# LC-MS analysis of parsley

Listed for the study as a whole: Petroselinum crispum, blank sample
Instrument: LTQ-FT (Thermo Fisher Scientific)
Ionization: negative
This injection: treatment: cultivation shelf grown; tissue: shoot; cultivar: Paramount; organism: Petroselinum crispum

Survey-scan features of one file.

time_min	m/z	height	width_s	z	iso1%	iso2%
42.98	619.1877	3.4e4	15	1	40	-
42.98	521.1879	2.9e4	13	1	24	-
42.98	711.1781	2.1e4	15	-	-	-
43.01	595.2243	5.4e4	25	-	-	-
43.01	1254.4290	4.2e4	23	-	-	-
43.01	748.2456	2.9e4	13	1	36	-
43.04	1158.3695	7.7e4	12	1	49	16
43.04	521.2031	5.4e4	16	1	25	-
43.08	688.7260	4.3e4	12	-	-	-
43.08	977.2587	4.1e4	12	1	35	-
43.08	1106.4103	4.0e4	10	1	52	-
43.08	751.2203	2.9e4	12	-	-	-
43.08	724.2008	2.2e4	12	-	-	-
43.11	857.4030	7.6e4	34	1	42	-
43.11	693.2332	3.0e4	14	1	32	-
43.11	614.1936	2.1e4	13	-	-	-
43.14	641.3024	5.8e4	14	1	28	-
43.14	771.4016	3.7e4	10	1	36	-
43.14	763.2818	3.3e4	17	1	34	-
43.14	557.1876	2.8e4	17	1	29	-
43.18	651.2666	5.4e4	19	1	31	-
43.18	419.1923	4.6e4	19	1	17	-
43.18	609.1460	4.2e4	21	1	31	-
43.18	583.2244	3.0e4	23	1	29	-
43.18	581.3180	2.2e4	17	-	-	-
43.21	379.1974	2.8e4	13	-	-	-
43.25	647.2188	7.9e4	15	1	31	-
43.29	441.1977	2.6e4	17	-	-	-
43.29	473.2031	2.4e4	37	-	-	-
43.29	637.1411	2.4e4	15	1	32	-
43.32	809.3455	3.4e4	20	1	41	-
43.32	567.2660	3.4e4	15	1	38	-
43.32	495.2084	3.0e4	17	-	-	-
43.32	923.3038	2.7e4	17	1	47	-
43.32	461.2393	2.6e4	17	1	25	-
43.36	357.1191	1.1e5	11	-	-	-
43.36	519.1722	7.9e4	15	1	24	-
43.36	417.1767	6.9e4	30	-	-	-
43.36	395.1923	6.3e4	42	1	19	-
43.36	371.1711	2.6e4	20	1	21	-
